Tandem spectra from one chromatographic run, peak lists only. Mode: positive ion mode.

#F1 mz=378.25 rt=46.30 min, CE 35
pic 152.96 intensité 100.0, pic 170.79 intensité 20.6, pic 135.01 intensité 14.3, pic 333.05 intensité 4.9, pic 360.13 intensité 4.4, pic 332.25 intensité 4.0, pic 169.90 intensité 2.8, pic 361.30 intensité 2.2

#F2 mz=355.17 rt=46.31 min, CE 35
pic 203.01 intensité 100.0, pic 193.09 intensité 25.8, pic 337.20 intensité 19.5, pic 313.83 intensité 17.9, pic 336.23 intensité 9.3, pic 235.17 intensité 8.9, pic 312.61 intensité 7.1, pic 319.23 intensité 6.1, pic 184.99 intensité 5.4, pic 327.16 intensité 4.6,
pic 277.08 intensité 4.4, pic 309.28 intensité 4.0, pic 332.05 intensité 3.7, pic 265.22 intensité 3.6, pic 311.00 intensité 3.6, pic 175.03 intensité 3.3, pic 255.90 intensité 2.8, pic 339.53 intensité 2.7, pic 132.92 intensité 2.6, pic 170.12 intensité 2.3,
pic 331.33 intensité 2.2

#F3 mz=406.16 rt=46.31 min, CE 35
pic 331.02 intensité 100.0, pic 388.05 intensité 9.8, pic 178.95 intensité 6.2, pic 370.11 intensité 2.6, pic 313.20 intensité 2.1

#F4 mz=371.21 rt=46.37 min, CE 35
pic 209.06 intensité 100.0, pic 191.10 intensité 31.8, pic 353.33 intensité 27.9, pic 290.35 intensité 13.3, pic 352.47 intensité 8.5, pic 309.26 intensité 6.5, pic 343.20 intensité 5.4, pic 311.26 intensité 5.0, pic 132.88 intensité 3.8, pic 340.90 intensité 3.4,
pic 135.01 intensité 3.1, pic 335.20 intensité 3.0, pic 146.93 intensité 2.9, pic 177.07 intensité 2.8, pic 344.21 intensité 2.7, pic 283.29 intensité 2.7, pic 150.71 intensité 2.7, pic 295.23 intensité 2.6, pic 325.17 intensité 2.5, pic 192.89 intensité 2.3,
pic 251.18 intensité 2.2, pic 163.05 intensité 2.1

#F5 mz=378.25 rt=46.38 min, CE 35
pic 152.99 intensité 100.0, pic 170.84 intensité 19.8, pic 135.05 intensité 14.0, pic 332.89 intensité 5.6, pic 170.09 intensité 4.9, pic 360.11 intensité 3.8

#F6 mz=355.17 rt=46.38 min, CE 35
pic 202.94 intensité 100.0, pic 337.19 intensité 32.3, pic 193.10 intensité 30.4, pic 185.03 intensité 15.3, pic 313.91 intensité 13.2, pic 265.05 intensité 10.5, pic 336.27 intensité 7.1, pic 235.26 intensité 5.4, pic 319.09 intensité 5.3, pic 331.83 intensité 4.7,
pic 327.16 intensité 4.7, pic 346.05 intensité 3.1, pic 311.10 intensité 2.8, pic 255.92 intensité 2.7, pic 313.20 intensité 2.7, pic 274.08 intensité 2.5, pic 309.44 intensité 2.4, pic 297.36 intensité 2.4, pic 295.17 intensité 2.2, pic 204.20 intensité 2.2

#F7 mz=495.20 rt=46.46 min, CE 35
pic 341.03 intensité 100.0, pic 297.20 intensité 26.7, pic 371.00 intensité 17.6, pic 477.18 intensité 6.6, pic 323.06 intensité 6.3, pic 465.05 intensité 3.8, pic 347.20 intensité 3.7

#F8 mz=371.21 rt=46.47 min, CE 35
pic 210.05 intensité 100.0, pic 354.18 intensité 90.0, pic 355.20 intensité 39.9, pic 344.26 intensité 29.7, pic 209.08 intensité 27.2, pic 192.24 intensité 23.7, pic 327.03 intensité 20.8, pic 345.04 intensité 19.8, pic 309.22 intensité 14.5, pic 228.11 intensité 9.8,
pic 282.23 intensité 9.1, pic 335.85 intensité 8.4, pic 191.39 intensité 8.4, pic 326.09 intensité 7.9, pic 229.27 intensité 7.6, pic 284.13 intensité 7.6, pic 161.03 intensité 7.4, pic 226.93 intensité 6.7, pic 243.20 intensité 6.7, pic 330.39 intensité 6.2,
pic 356.65 intensité 5.9, pic 351.13 intensité 5.9

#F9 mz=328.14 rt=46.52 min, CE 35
pic 310.79 intensité 100.0, pic 148.93 intensité 21.9, pic 293.07 intensité 3.2, pic 180.08 intensité 3.1

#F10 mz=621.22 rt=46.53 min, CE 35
pic 584.83 intensité 100.0, pic 603.05 intensité 96.0, pic 499.06 intensité 95.4, pic 459.21 intensité 79.9, pic 510.30 intensité 65.8, pic 441.31 intensité 65.5, pic 366.48 intensité 60.2, pic 356.19 intensité 51.8, pic 575.27 intensité 50.0, pic 414.21 intensité 45.6,
pic 576.99 intensité 43.4, pic 397.00 intensité 36.8, pic 503.25 intensité 31.2, pic 609.04 intensité 30.4, pic 471.65 intensité 30.3, pic 445.16 intensité 29.8, pic 521.12 intensité 29.2, pic 416.52 intensité 28.1, pic 539.59 intensité 24.9, pic 469.35 intensité 23.6,
pic 237.35 intensité 22.4, pic 509.60 intensité 22.2

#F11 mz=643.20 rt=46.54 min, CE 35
pic 333.12 intensité 100.0, pic 487.60 intensité 3.6, pic 335.34 intensité 3.1, pic 625.22 intensité 2.1

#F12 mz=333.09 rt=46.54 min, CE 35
pic 184.93 intensité 100.0, pic 171.02 intensité 5.4, pic 315.15 intensité 2.7

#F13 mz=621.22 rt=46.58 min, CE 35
pic 603.20 intensité 100.0, pic 575.11 intensité 81.7, pic 386.16 intensité 79.0, pic 355.28 intensité 49.6, pic 325.33 intensité 47.7, pic 429.55 intensité 45.7, pic 547.53 intensité 44.9, pic 517.43 intensité 35.9, pic 332.99 intensité 35.2, pic 593.80 intensité 32.8,
pic 611.81 intensité 31.7, pic 398.19 intensité 30.8, pic 311.28 intensité 30.3, pic 472.85 intensité 26.6, pic 588.46 intensité 25.4, pic 324.18 intensité 25.1, pic 491.50 intensité 23.9, pic 279.06 intensité 23.8, pic 548.39 intensité 23.1, pic 379.01 intensité 22.4,
pic 368.39 intensité 22.2, pic 557.11 intensité 21.3

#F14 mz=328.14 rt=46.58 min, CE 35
pic 310.78 intensité 100.0, pic 149.00 intensité 21.2, pic 293.07 intensité 3.7, pic 179.98 intensité 2.8

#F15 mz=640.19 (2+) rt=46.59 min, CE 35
pic 485.01 intensité 100.0, pic 330.12 intensité 24.5, pic 807.03 intensité 7.9, pic 410.88 intensité 7.7, pic 333.20 intensité 2.7, pic 630.40 intensité 2.6, pic 497.08 intensité 2.1

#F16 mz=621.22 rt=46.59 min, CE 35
pic 531.09 intensité 100.0, pic 561.16 intensité 65.6, pic 343.38 intensité 47.3, pic 613.76 intensité 40.3, pic 557.64 intensité 27.9, pic 580.39 intensité 27.9, pic 576.23 intensité 26.1, pic 564.95 intensité 16.9, pic 395.93 intensité 16.6, pic 279.66 intensité 14.7,
pic 407.05 intensité 14.2, pic 204.94 intensité 11.2, pic 500.28 intensité 10.8, pic 206.87 intensité 9.6, pic 374.17 intensité 9.2, pic 219.34 intensité 8.6, pic 390.21 intensité 7.2, pic 460.29 intensité 6.4, pic 309.19 intensité 6.1, pic 586.49 intensité 4.5,
pic 298.29 intensité 3.8, pic 443.41 intensité 3.5

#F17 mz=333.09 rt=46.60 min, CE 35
pic 184.95 intensité 100.0, pic 170.96 intensité 5.3

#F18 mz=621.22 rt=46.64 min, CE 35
pic 575.32 intensité 100.0, pic 603.16 intensité 78.4, pic 580.59 intensité 49.4, pic 373.39 intensité 39.2, pic 324.67 intensité 35.0, pic 385.88 intensité 34.4, pic 355.27 intensité 31.9, pic 533.28 intensité 29.8, pic 440.80 intensité 26.9, pic 455.12 intensité 25.7,
pic 377.29 intensité 24.5, pic 393.30 intensité 24.4, pic 265.37 intensité 24.4, pic 507.67 intensité 24.2, pic 559.41 intensité 23.3, pic 557.10 intensité 20.8, pic 489.98 intensité 17.7, pic 261.09 intensité 17.5, pic 585.32 intensité 17.2, pic 311.29 intensité 16.7,
pic 548.93 intensité 14.6, pic 258.90 intensité 14.3

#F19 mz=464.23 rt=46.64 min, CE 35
pic 373.10 intensité 100.0, pic 249.03 intensité 51.6, pic 189.12 intensité 17.4, pic 261.06 intensité 9.5, pic 385.25 intensité 6.4, pic 160.98 intensité 5.9, pic 313.23 intensité 5.3, pic 201.12 intensité 4.4, pic 137.00 intensité 2.3

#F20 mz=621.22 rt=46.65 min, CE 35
pic 490.43 intensité 100.0, pic 460.24 intensité 62.9, pic 374.00 intensité 56.1, pic 604.23 intensité 52.6, pic 459.61 intensité 44.5, pic 576.14 intensité 40.9, pic 578.17 intensité 39.2, pic 420.32 intensité 37.8, pic 523.41 intensité 25.9, pic 602.82 intensité 24.4,
pic 397.40 intensité 22.2, pic 356.92 intensité 22.0, pic 450.47 intensité 21.7, pic 496.97 intensité 19.6, pic 511.90 intensité 18.1, pic 440.61 intensité 17.3, pic 356.12 intensité 17.3, pic 465.31 intensité 15.2, pic 515.41 intensité 14.3, pic 591.67 intensité 14.2,
pic 518.49 intensité 14.1, pic 362.94 intensité 12.3

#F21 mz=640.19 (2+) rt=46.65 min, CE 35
pic 484.96 intensité 100.0, pic 330.09 intensité 18.6, pic 806.83 intensité 6.7, pic 411.03 intensité 4.2

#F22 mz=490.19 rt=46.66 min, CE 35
pic 310.85 intensité 100.0, pic 325.06 intensité 78.8, pic 149.03 intensité 50.3, pic 472.84 intensité 44.0, pic 436.79 intensité 14.3, pic 270.90 intensité 12.7, pic 288.44 intensité 10.7, pic 471.87 intensité 10.2, pic 337.24 intensité 6.4, pic 420.22 intensité 6.0,
pic 292.86 intensité 5.8, pic 458.35 intensité 5.1, pic 462.34 intensité 5.1, pic 454.49 intensité 4.5, pic 162.84 intensité 4.4, pic 443.41 intensité 4.1, pic 407.69 intensité 3.6, pic 274.39 intensité 3.6, pic 293.47 intensité 3.5, pic 313.46 intensité 3.4,
pic 144.98 intensité 3.3, pic 239.28 intensité 3.2

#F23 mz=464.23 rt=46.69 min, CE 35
pic 373.11 intensité 100.0, pic 249.00 intensité 51.2, pic 189.01 intensité 20.1, pic 261.10 intensité 8.7, pic 385.22 intensité 7.5, pic 161.02 intensité 4.8, pic 201.08 intensité 4.7, pic 313.19 intensité 4.2

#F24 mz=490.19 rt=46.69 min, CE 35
pic 310.78 intensité 100.0, pic 324.94 intensité 75.4, pic 437.00 intensité 44.3, pic 149.01 intensité 42.0, pic 472.86 intensité 34.9, pic 472.15 intensité 20.1, pic 341.76 intensité 11.6, pic 444.39 intensité 9.5, pic 293.14 intensité 8.6, pic 326.49 intensité 8.3,
pic 288.83 intensité 7.3, pic 144.96 intensité 5.2, pic 271.00 intensité 4.9, pic 337.20 intensité 3.9, pic 283.07 intensité 3.7, pic 162.80 intensité 3.4, pic 243.05 intensité 3.1, pic 173.15 intensité 2.9, pic 314.88 intensité 2.5, pic 359.46 intensité 2.4,
pic 211.01 intensité 2.3, pic 398.14 intensité 2.3

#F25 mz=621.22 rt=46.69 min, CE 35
pic 576.35 intensité 100.0, pic 577.19 intensité 100.0, pic 604.23 intensité 91.1, pic 466.84 intensité 79.0, pic 302.01 intensité 51.1, pic 460.20 intensité 50.9, pic 559.23 intensité 46.1, pic 515.27 intensité 37.9, pic 286.86 intensité 35.5, pic 280.23 intensité 32.1,
pic 502.38 intensité 26.0, pic 586.36 intensité 24.9, pic 562.08 intensité 24.3, pic 376.56 intensité 24.1, pic 324.48 intensité 19.8, pic 381.14 intensité 14.8, pic 492.16 intensité 10.6, pic 343.27 intensité 10.5, pic 557.40 intensité 10.5, pic 462.34 intensité 9.7

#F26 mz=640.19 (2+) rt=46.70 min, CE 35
pic 485.02 intensité 100.0, pic 330.06 intensité 27.1, pic 496.86 intensité 7.0, pic 806.80 intensité 4.5, pic 256.09 intensité 2.5, pic 431.91 intensité 2.3, pic 349.20 intensité 2.2

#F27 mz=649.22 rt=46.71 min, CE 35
pic 324.90 intensité 100.0, pic 493.39 intensité 41.5, pic 486.79 intensité 40.0, pic 288.78 intensité 11.3, pic 271.03 intensité 9.8, pic 337.94 intensité 9.6, pic 613.28 intensité 6.9, pic 243.14 intensité 5.5, pic 339.79 intensité 5.2, pic 400.50 intensité 4.9,
pic 465.32 intensité 4.4, pic 450.75 intensité 4.1, pic 379.29 intensité 4.0, pic 630.70 intensité 3.8, pic 487.48 intensité 3.7, pic 568.18 intensité 3.7, pic 452.49 intensité 3.7, pic 604.58 intensité 3.7, pic 501.48 intensité 3.3, pic 419.25 intensité 3.3,
pic 399.51 intensité 3.2, pic 605.44 intensité 3.1

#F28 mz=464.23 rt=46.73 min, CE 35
pic 373.09 intensité 100.0, pic 249.06 intensité 52.2, pic 189.02 intensité 19.5, pic 261.05 intensité 10.0, pic 385.19 intensité 7.0, pic 161.04 intensité 5.5, pic 313.20 intensité 4.2, pic 201.07 intensité 4.2, pic 288.16 intensité 3.8, pic 136.88 intensité 3.3

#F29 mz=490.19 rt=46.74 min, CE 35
pic 437.00 intensité 100.0, pic 324.91 intensité 70.1, pic 310.82 intensité 59.0, pic 472.86 intensité 55.9, pic 148.95 intensité 23.8, pic 293.12 intensité 17.8, pic 471.74 intensité 13.3, pic 162.67 intensité 10.0, pic 271.04 intensité 7.5, pic 454.56 intensité 6.0,
pic 351.47 intensité 5.4, pic 369.38 intensité 4.5, pic 332.80 intensité 4.2, pic 325.52 intensité 3.8, pic 392.99 intensité 3.5, pic 398.29 intensité 3.3, pic 283.09 intensité 3.1, pic 399.30 intensité 3.0, pic 437.61 intensité 2.7, pic 241.26 intensité 2.7,
pic 213.00 intensité 2.7, pic 144.76 intensité 2.7

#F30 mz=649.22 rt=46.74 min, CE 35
pic 325.01 intensité 100.0, pic 486.92 intensité 63.0, pic 493.01 intensité 33.1, pic 494.14 intensité 25.2, pic 612.93 intensité 17.9, pic 631.55 intensité 16.2, pic 338.43 intensité 13.4, pic 629.92 intensité 10.9, pic 270.88 intensité 10.4, pic 308.10 intensité 10.0,
pic 630.89 intensité 9.7, pic 465.44 intensité 9.2, pic 512.88 intensité 8.5, pic 603.73 intensité 8.2, pic 360.18 intensité 7.7, pic 319.36 intensité 6.8, pic 450.50 intensité 6.6, pic 627.24 intensité 6.6, pic 609.87 intensité 6.2, pic 288.79 intensité 6.1,
pic 483.40 intensité 5.4, pic 520.39 intensité 5.0

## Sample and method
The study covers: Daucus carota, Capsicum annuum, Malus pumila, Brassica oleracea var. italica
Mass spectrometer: LTQ-FT (Thermo Fisher Scientific)
Sample: isolate: KDRI2022_SE62_KP015; tissue: fruit; organism: Fragaria x ananassa
Title: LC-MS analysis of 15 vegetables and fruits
